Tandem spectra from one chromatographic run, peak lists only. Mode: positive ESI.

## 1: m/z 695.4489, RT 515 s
strong (>30%): 359.220
medium (5-30%): 161.103 166.126 227.127 233.017 276.204 285.101 293.120 360.220 381.827

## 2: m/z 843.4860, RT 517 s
strong (>30%): 843.487
medium (5-30%): 147.113 244.982 269.185 467.395 841.488
weak (<5%): 269.094 521.363 525.235 535.309

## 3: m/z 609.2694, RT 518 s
strong (>30%): 609.272
medium (5-30%): 416.193 430.208 447.175 459.204 462.205 484.222 490.222 531.204 591.283

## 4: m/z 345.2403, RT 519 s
strong (>30%): 345.238
medium (5-30%): 189.040 221.009 233.188 294.079 299.872 308.922 329.258

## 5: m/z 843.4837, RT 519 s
strong (>30%): 843.491
medium (5-30%): 175.107 229.077 243.082 314.198 384.069 549.274 549.312 550.263 740.202

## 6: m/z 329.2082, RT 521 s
strong (>30%): 329.204
medium (5-30%): 258.160 282.285 288.963 327.200 327.280

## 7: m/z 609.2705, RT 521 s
strong (>30%): 609.269
medium (5-30%): 201.002 365.229 442.219 447.178 454.386 522.270 523.143 572.220 591.270

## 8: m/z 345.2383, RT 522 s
strong (>30%): 345.240
medium (5-30%): 201.071 235.182 328.316 343.097

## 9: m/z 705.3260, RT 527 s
strong (>30%): 608.262
medium (5-30%): 448.224 475.210 476.213 535.231 536.234 549.251 550.255 609.266 610.270

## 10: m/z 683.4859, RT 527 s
strong (>30%): 361.233
medium (5-30%): 95.081 126.115 239.945 268.110 303.087 345.237 361.174 362.236 601.547

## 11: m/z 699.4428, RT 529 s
strong (>30%): 699.443
medium (5-30%): 333.183 333.210 389.225 458.735 475.247 486.168 608.268 679.421 697.439

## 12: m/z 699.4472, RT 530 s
strong (>30%): 699.441
medium (5-30%): 115.050 151.034 225.138 277.237 333.204 390.230 608.254 696.403 697.436

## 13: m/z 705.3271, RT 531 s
strong (>30%): 608.265
medium (5-30%): 447.218 475.217 476.211 477.251 503.200 535.235 549.252 609.267 610.269

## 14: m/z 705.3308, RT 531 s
strong (>30%): 608.264 609.268
medium (5-30%): 447.227 475.215 476.219 535.236 536.236 549.250 610.268
weak (<5%): 503.206

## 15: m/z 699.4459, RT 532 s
strong (>30%): 447.216 475.207 549.246 608.266 699.445
medium (5-30%): 333.204 335.231 359.218 535.236 697.418

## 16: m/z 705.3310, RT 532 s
strong (>30%): 608.265 609.266
medium (5-30%): 433.200 447.216 475.214 476.219 535.230 536.241 610.271
weak (<5%): 548.242

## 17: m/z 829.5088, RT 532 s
strong (>30%): 829.507
medium (5-30%): 316.171 535.282
weak (<5%): 106.071 301.075 304.086 465.198 733.102 759.432 811.814

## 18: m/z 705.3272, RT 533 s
strong (>30%): 608.263 609.268
medium (5-30%): 359.205 475.213 476.182 533.218 535.227 549.250 610.277 702.465

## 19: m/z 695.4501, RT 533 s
strong (>30%): 359.218
medium (5-30%): 341.209 360.219 361.227 371.182 467.383 511.660 529.345 548.063
weak (<5%): 337.365

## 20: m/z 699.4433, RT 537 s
strong (>30%): 699.445
medium (5-30%): 332.195 333.203 389.226 390.238 652.175 697.430
weak (<5%): 439.282 531.258 697.177

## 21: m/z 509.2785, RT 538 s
strong (>30%): 509.283
medium (5-30%): 136.125 214.984 226.893 255.148 265.052 339.081 372.182 454.219 478.186

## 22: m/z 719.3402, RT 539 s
strong (>30%): 622.277 623.288
medium (5-30%): 447.198 475.217 476.223 549.247 621.266 624.287 716.443 719.336

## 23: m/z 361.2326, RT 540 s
strong (>30%): 361.237
medium (5-30%): 132.085 144.981 147.107 163.140 276.094 287.105 359.166 359.219

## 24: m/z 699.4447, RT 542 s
strong (>30%): 697.428 699.447
medium (5-30%): 331.189 333.208 334.205 387.210 389.228 587.346 601.383 696.418

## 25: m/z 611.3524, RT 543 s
strong (>30%): 611.351
medium (5-30%): 259.189 260.954 331.183 415.201 548.248 557.174 580.262 582.707 608.263

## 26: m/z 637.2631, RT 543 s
strong (>30%): 545.215 573.203 637.261
medium (5-30%): 477.191 499.210 500.217 514.201 529.233 564.237 619.256

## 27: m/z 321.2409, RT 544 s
strong (>30%): 275.203
medium (5-30%): 93.063 95.084 121.098 125.100 133.098 138.141 149.093 179.140 276.203

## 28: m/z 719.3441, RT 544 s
strong (>30%): 622.272 623.281
medium (5-30%): 475.208 476.222 537.245 548.256 549.236 550.263 621.273 623.240

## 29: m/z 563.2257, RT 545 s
strong (>30%): 535.241 563.230
medium (5-30%): 149.131 218.076 448.223 462.214 463.198 474.206 490.181 518.236

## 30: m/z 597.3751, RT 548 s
strong (>30%): 597.374
medium (5-30%): 135.115 163.111 168.036 171.119 251.037 303.149 317.199 480.934 577.228

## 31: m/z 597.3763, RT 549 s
strong (>30%): 597.378
medium (5-30%): 93.061 244.100 248.134 281.167 312.018 404.760 495.194 551.263 595.328

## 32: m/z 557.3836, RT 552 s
strong (>30%): 259.202 281.182 539.368 557.380
medium (5-30%): 131.083 169.096 185.131 241.191 465.327 540.363

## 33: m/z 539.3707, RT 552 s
strong (>30%): 539.370
medium (5-30%): 143.095 147.115 157.101 159.118 167.080 173.132 437.655 447.326 521.358

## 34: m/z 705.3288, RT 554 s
strong (>30%): 608.263 609.263
medium (5-30%): 418.201 433.212 447.214 475.211 476.220 535.236 610.266 701.462

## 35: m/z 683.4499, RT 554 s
strong (>30%): 683.451
medium (5-30%): 184.858 189.127 267.003 318.215 333.206 357.234 373.248 639.240 679.270

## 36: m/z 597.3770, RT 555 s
strong (>30%): 597.374
medium (5-30%): 135.117 277.127 280.054 281.147 337.809 351.157 373.049 419.204 430.133

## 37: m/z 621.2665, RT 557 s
strong (>30%): 621.269
medium (5-30%): 419.219 433.201 461.205 475.207 519.238 521.249 547.234 593.278 618.365

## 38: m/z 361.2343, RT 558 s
strong (>30%): 361.231
medium (5-30%): 210.925 265.111 278.049 343.229 359.117
weak (<5%): 155.902 344.234

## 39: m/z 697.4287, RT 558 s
strong (>30%): 697.421
medium (5-30%): 83.050 282.133 331.186 361.239 370.149 387.217 389.227 680.429 695.409

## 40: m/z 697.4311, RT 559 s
strong (>30%): 697.426
medium (5-30%): 237.977 274.966 289.031 331.185 387.210 398.986 462.142 582.318 585.178

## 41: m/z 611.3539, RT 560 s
strong (>30%): 611.356
medium (5-30%): 172.083 303.157 313.173 331.185 339.178 383.257 443.679 593.362 609.577

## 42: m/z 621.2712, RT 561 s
strong (>30%): 547.238 619.259 621.270
medium (5-30%): 307.177 401.180 429.102 478.247 521.260 549.260 594.290

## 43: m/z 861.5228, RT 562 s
strong (>30%): 281.174 519.407 537.416
medium (5-30%): 189.125 212.983 282.176 313.271 314.277 520.402 538.414

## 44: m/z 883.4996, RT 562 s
strong (>30%): 627.272 883.509
medium (5-30%): 79.054 207.137 235.007 465.216 538.409 604.157 722.475 826.548

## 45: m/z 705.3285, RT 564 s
strong (>30%): 608.262 609.263
medium (5-30%): 447.221 461.201 475.220 476.212 507.237 535.230 549.239 607.246

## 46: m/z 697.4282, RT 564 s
strong (>30%): 697.426
medium (5-30%): 191.079 207.143 281.176 313.269 331.193 333.204 389.232 519.403 520.410

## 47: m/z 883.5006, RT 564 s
strong (>30%): 883.502
medium (5-30%): 405.134 465.206 627.259 660.360 721.447
weak (<5%): 259.099 281.104 628.241 825.457

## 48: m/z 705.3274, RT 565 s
strong (>30%): 608.262 609.267
medium (5-30%): 433.197 447.213 448.230 475.209 476.227 535.232 607.258 610.277

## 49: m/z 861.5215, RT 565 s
strong (>30%): 281.176 313.273 519.406 520.400
medium (5-30%): 105.068 161.131 207.140 282.174 314.279 537.410

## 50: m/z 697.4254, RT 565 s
strong (>30%): 519.403 697.432
medium (5-30%): 133.082 313.269 317.783 376.150 387.213 520.399 553.176 695.413

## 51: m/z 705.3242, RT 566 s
strong (>30%): 608.262
medium (5-30%): 447.172 447.218 459.191 475.202 476.213 503.204 504.206 535.227 609.270

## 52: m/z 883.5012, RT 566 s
strong (>30%): 883.500
medium (5-30%): 307.181 333.165 347.088 405.144 450.217 520.401 520.452 628.244 721.450

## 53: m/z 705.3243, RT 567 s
strong (>30%): 608.256 609.270
medium (5-30%): 223.118 335.208 418.179 448.223 461.239 475.210 534.242 607.256

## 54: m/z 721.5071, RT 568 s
strong (>30%): 721.507
medium (5-30%): 281.167 541.388
weak (<5%): 123.079 148.116 207.135 282.193 590.506 678.473 717.568

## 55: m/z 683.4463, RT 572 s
strong (>30%): 683.455
medium (5-30%): 203.140 220.107 249.158 331.193 333.201 333.244 334.211 680.379 681.499

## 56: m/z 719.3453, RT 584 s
strong (>30%): 622.282
medium (5-30%): 303.163 448.223 475.209 476.210 547.241 549.251 550.252 621.255 623.271

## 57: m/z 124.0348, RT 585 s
strong (>30%): 124.033
medium (5-30%): 82.931 110.926 113.958 116.975

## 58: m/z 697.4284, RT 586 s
strong (>30%): 697.426
medium (5-30%): 333.201 334.235 349.166 453.530 569.409 577.854 636.304 679.422 695.419

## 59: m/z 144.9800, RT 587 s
strong (>30%): 121.964 144.980
medium (5-30%): 131.960
weak (<5%): 104.040 111.926

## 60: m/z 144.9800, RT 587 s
strong (>30%): 121.964
medium (5-30%): 122.968 123.963 131.959 144.979

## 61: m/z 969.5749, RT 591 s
strong (>30%): 969.572
medium (5-30%): 659.372 713.343 967.545
weak (<5%): 313.269 333.206 348.108 365.095 405.130 497.310

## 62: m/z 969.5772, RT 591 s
strong (>30%): 969.577
medium (5-30%): 659.360
weak (<5%): 313.270 405.140 660.374 713.339 714.330 807.525 965.542 966.565

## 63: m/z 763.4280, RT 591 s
strong (>30%): 281.170 313.271 519.402
medium (5-30%): 93.068 145.027 171.114 209.011 520.403 520.437 538.413

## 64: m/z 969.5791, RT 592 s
strong (>30%): 969.573
medium (5-30%): 659.373 714.339 807.519
weak (<5%): 467.373 551.275 660.333 965.569 966.556 967.565

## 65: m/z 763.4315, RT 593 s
strong (>30%): 281.173 313.276 519.406
medium (5-30%): 91.052 145.098 147.116 171.114 189.124 282.176 520.402

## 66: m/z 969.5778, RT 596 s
strong (>30%): 969.570
medium (5-30%): 405.140 659.352 713.326 807.523
weak (<5%): 243.069 347.089 551.292 714.323 967.560

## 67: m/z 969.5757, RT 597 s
strong (>30%): 969.573
medium (5-30%): 347.090 405.134 616.258 713.333
weak (<5%): 203.038 286.114 497.329 595.187 631.498

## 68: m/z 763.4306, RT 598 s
strong (>30%): 281.175 313.274 519.404 593.275 594.276
medium (5-30%): 93.068 151.066 239.234 282.167 415.133

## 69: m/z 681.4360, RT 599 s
strong (>30%): 681.438
medium (5-30%): 221.158 331.187 387.209 605.210
weak (<5%): 317.195 387.242 388.217 599.215 679.421

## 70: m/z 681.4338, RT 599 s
strong (>30%): 681.432
medium (5-30%): 331.189 332.189 349.236 387.203 505.378 593.274 593.323 594.279 679.480

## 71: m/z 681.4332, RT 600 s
strong (>30%): 681.433
medium (5-30%): 271.078 317.217 331.181 387.211 540.843 593.278 609.271 645.780 679.486

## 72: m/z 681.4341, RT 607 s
strong (>30%): 681.434
medium (5-30%): 331.186 373.235 387.211 389.221 679.421 679.477
weak (<5%): 332.201 367.209 679.539

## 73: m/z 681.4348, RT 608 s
strong (>30%): 681.440
medium (5-30%): 155.102 251.157 289.089 331.186 373.236 389.242 593.356 679.414 679.474

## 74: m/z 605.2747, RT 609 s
strong (>30%): 605.274
medium (5-30%): 175.150 430.215 459.222 473.238 487.244 488.246 515.259 532.254 533.248

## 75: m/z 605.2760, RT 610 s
strong (>30%): 605.275
medium (5-30%): 444.192 446.214 474.236 475.255 487.249 515.247 531.224 533.246 603.375

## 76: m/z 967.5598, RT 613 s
strong (>30%): 967.562
medium (5-30%): 155.032 491.735 535.285 604.457 643.460 659.368 711.302 714.325 805.497

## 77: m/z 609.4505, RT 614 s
strong (>30%): 609.449
medium (5-30%): 131.081 147.121 171.114 179.099 183.117 337.223 578.297 606.284 607.293

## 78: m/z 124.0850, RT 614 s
strong (>30%): 124.086
medium (5-30%): 115.959

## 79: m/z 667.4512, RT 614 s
strong (>30%): 667.456
medium (5-30%): 95.081 145.094 317.216 367.138 433.201 434.166 465.190 620.935 665.460

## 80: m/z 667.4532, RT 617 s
strong (>30%): 667.453
medium (5-30%): 93.063 299.198 305.106 317.209 334.237 373.232 607.287 627.284 665.208

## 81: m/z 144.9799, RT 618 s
strong (>30%): 121.965 131.960
medium (5-30%): 84.957 123.963 144.980
weak (<5%): 85.038 121.939 122.970 134.141

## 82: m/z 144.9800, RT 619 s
strong (>30%): 121.964 144.981
medium (5-30%): 116.951 123.960 123.979 131.960 133.957

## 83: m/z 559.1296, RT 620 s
strong (>30%): 559.130
medium (5-30%): 225.054 299.073 373.096
weak (<5%): 226.029 227.046 269.178 275.909 357.065 372.087

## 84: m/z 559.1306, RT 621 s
strong (>30%): 559.131
medium (5-30%): 357.069 372.105 373.099
weak (<5%): 229.043 285.013 299.055 301.057 371.083 447.116

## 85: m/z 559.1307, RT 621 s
strong (>30%): 559.132
medium (5-30%): 171.136 223.086 227.037 302.007 303.677 357.066 373.092 378.149 395.884

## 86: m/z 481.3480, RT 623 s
strong (>30%): 481.352
medium (5-30%): 87.976 156.878 184.887 207.132 321.917 391.210 412.990 435.209 465.251

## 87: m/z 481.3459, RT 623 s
strong (>30%): 481.349
medium (5-30%): 174.996 336.207 365.954 379.248 434.897

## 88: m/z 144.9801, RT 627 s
strong (>30%): 121.963 144.979
medium (5-30%): 123.964 131.959
weak (<5%): 85.038 103.950 122.968

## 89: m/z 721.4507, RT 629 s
strong (>30%): 721.461
medium (5-30%): 162.129 209.048 213.166 279.126 308.732 318.105 411.096 465.260 498.317

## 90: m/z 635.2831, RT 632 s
strong (>30%): 635.286
medium (5-30%): 419.232 445.212 446.208 474.202 475.205 476.214 519.204 547.274 575.260

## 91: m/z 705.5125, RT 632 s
strong (>30%): 705.510
medium (5-30%): 685.529
weak (<5%): 89.062 271.116 313.303 403.997 423.207 533.256 580.295 586.878

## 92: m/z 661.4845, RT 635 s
strong (>30%): 661.486
weak (<5%): 107.084 163.112 407.232 430.187 621.277 656.534 658.536 659.388 659.509

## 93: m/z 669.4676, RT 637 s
strong (>30%): 669.468
medium (5-30%): 123.039 197.110 277.220 317.208 418.181 460.318 475.206 650.494 666.443

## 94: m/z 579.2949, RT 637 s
strong (>30%): 449.233 533.255 579.297
medium (5-30%): 377.177 391.186 445.200 446.211 447.211 460.217 461.234

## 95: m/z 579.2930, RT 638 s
strong (>30%): 579.295
medium (5-30%): 407.225 445.199 448.214 533.261 534.256 535.229
weak (<5%): 418.200 450.236 537.269

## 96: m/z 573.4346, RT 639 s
strong (>30%): 573.434
weak (<5%): 133.087 369.176 425.355 433.208 485.792 496.007 519.301 539.393 569.494

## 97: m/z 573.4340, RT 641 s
strong (>30%): 573.430
medium (5-30%): 164.085 203.007 218.971 357.077 416.887 420.375 422.285 459.254 512.311

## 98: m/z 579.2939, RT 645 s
strong (>30%): 579.298
medium (5-30%): 156.889 185.103 375.145 447.868 460.223 461.201 493.261 561.287 562.279

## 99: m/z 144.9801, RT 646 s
strong (>30%): 121.964
medium (5-30%): 85.037 103.951 123.971 131.958 132.958 144.980
weak (<5%): 121.857 121.935 122.962

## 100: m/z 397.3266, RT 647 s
strong (>30%): 397.327
medium (5-30%): 112.117 277.141 350.186 373.993
weak (<5%): 365.190 395.204

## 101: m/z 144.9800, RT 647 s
strong (>30%): 121.965
medium (5-30%): 122.967 123.970 131.958 144.982
weak (<5%): 123.950 132.968

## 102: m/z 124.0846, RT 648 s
strong (>30%): 123.961 124.034 124.086
medium (5-30%): 123.090

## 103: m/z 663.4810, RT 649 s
strong (>30%): 663.481
medium (5-30%): 97.093 111.040 125.121 195.065 223.148 291.197 314.281 317.206 369.261

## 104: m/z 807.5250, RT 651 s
strong (>30%): 807.523
medium (5-30%): 170.978 331.060 374.986 497.305 498.322 551.277 697.443
weak (<5%): 111.079 331.878

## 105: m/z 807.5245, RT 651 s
strong (>30%): 807.526
medium (5-30%): 497.312 551.251 610.644 695.455 805.394
weak (<5%): 183.036 551.291 644.497 803.445

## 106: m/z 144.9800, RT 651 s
strong (>30%): 121.965 131.960 144.981
medium (5-30%): 123.965

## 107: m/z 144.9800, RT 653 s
strong (>30%): 121.964 131.959 144.979
weak (<5%): 122.967 123.962 132.952

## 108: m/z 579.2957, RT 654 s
strong (>30%): 561.288 579.298
medium (5-30%): 224.129 436.234 460.222 461.226 504.228 533.256 562.290 577.274

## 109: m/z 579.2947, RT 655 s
strong (>30%): 561.285 579.297
medium (5-30%): 182.100 402.173 422.228 460.227 461.225 463.216 562.286
weak (<5%): 547.244

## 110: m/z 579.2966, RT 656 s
strong (>30%): 561.291 579.298
medium (5-30%): 446.212 460.223 562.287 563.280
weak (<5%): 377.163 417.214 449.215 462.245

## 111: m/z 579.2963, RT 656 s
strong (>30%): 561.287 579.294
medium (5-30%): 188.107 385.914 403.192 432.110 461.239 533.262 562.282 563.278

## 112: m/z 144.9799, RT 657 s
strong (>30%): 121.964 144.980
medium (5-30%): 123.963 131.958
weak (<5%): 104.040 122.969

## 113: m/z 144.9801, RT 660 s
strong (>30%): 121.964 144.980
medium (5-30%): 131.960
weak (<5%): 123.960

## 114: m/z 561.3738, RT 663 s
strong (>30%): 249.113 561.375
medium (5-30%): 161.002 178.968 237.079 286.046 305.135 393.051 518.733 559.417

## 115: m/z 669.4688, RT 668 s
strong (>30%): 669.467
medium (5-30%): 317.207 335.260 373.234 640.453 667.455
weak (<5%): 105.068 225.027 369.111 442.237

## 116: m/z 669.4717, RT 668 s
strong (>30%): 669.476
medium (5-30%): 109.103 313.279 317.204 373.232 375.256 543.390 588.917 599.419 667.462

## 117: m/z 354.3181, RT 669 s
strong (>30%): 331.308 354.320
medium (5-30%): 113.077 147.080 183.058 247.024 314.289 331.343 332.312 352.682

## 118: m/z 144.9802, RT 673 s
strong (>30%): 121.964
medium (5-30%): 123.961 131.959 144.978
weak (<5%): 103.947 122.971

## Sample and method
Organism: Citrus sinensis
MS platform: maXis 4G
Strain: Valencia orange
Extract: ethanol
Material: leaf
Project: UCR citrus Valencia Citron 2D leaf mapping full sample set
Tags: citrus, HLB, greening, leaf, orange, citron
